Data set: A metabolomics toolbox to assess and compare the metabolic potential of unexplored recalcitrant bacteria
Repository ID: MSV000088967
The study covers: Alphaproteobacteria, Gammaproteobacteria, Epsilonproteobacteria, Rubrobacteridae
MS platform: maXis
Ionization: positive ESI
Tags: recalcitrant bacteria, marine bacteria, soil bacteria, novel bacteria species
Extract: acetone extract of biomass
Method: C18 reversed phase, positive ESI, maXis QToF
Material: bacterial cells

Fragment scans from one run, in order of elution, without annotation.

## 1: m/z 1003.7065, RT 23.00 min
226.951 22
1001.704 23
1003.707 999

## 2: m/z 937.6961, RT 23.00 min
226.953 23
935.680 426
937.694 999

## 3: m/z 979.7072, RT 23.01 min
309.280 23
977.688 90
979.704 999

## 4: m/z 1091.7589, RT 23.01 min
813.532 38
1091.757 999

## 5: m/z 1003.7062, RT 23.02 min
1000.734 17
1001.723 26
1003.705 999

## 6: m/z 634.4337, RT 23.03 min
90.977 45
226.952 84
362.925 27
601.399 14
601.900 13
602.405 12
632.421 45
632.922 47
634.434 999

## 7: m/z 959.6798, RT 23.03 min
226.952 25
957.686 22
959.679 999

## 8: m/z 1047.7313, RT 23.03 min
1044.759 23
1045.733 29
1045.766 28
1047.731 999

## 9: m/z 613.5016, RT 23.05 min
610.906 27
611.414 193
611.916 175
613.501 999

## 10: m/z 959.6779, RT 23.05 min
621.371 18
957.709 42
959.681 999

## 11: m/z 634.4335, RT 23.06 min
90.977 37
226.952 109
309.279 13
362.928 15
601.403 16
601.902 12
632.419 49
632.919 37
634.434 999

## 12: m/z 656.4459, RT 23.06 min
591.367 60
623.411 41
623.916 24
654.433 49
654.933 49
656.447 999

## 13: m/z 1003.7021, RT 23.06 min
1000.736 36
1001.737 50
1003.706 999

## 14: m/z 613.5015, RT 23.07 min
610.907 12
611.414 78
611.914 66
613.502 999

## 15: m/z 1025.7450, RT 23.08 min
727.496 19
728.503 11
743.492 15
1023.732 390
1025.747 999

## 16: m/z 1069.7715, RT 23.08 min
771.523 26
772.528 14
787.517 28
843.544 14
1067.757 380
1069.772 999

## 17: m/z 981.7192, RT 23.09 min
683.468 11
755.495 8
979.703 363
981.719 999

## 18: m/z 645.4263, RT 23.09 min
611.412 30
611.915 19
612.418 26
612.925 23
642.932 23
643.439 50
643.514 35
645.426 999

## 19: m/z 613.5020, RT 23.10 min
610.908 6
611.413 72
611.915 74
613.502 999

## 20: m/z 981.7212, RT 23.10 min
226.951 6
683.470 7
755.494 7
979.705 373
981.720 999

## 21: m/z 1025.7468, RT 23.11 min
727.494 17
728.502 11
743.489 14
1023.731 366
1025.746 999

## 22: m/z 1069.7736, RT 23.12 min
771.522 30
772.523 11
785.505 10
787.519 20
788.519 11
843.549 10
1067.759 401
1069.773 999

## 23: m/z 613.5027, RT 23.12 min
610.909 7
611.414 112
611.915 101
613.501 999

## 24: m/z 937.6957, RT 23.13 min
935.679 347
937.695 999

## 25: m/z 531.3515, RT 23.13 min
530.381 49
530.882 30
531.352 999
531.387 123

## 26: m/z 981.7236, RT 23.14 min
979.707 624
981.720 999

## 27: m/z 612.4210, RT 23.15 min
309.278 9
610.407 22
610.435 14
610.908 18
612.421 999

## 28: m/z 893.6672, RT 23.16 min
891.654 385
893.669 999

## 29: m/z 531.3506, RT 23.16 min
339.327 16
531.351 999

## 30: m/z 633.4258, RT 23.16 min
90.976 42
226.952 66
294.940 13
307.263 13
309.281 20
362.928 18
633.426 999
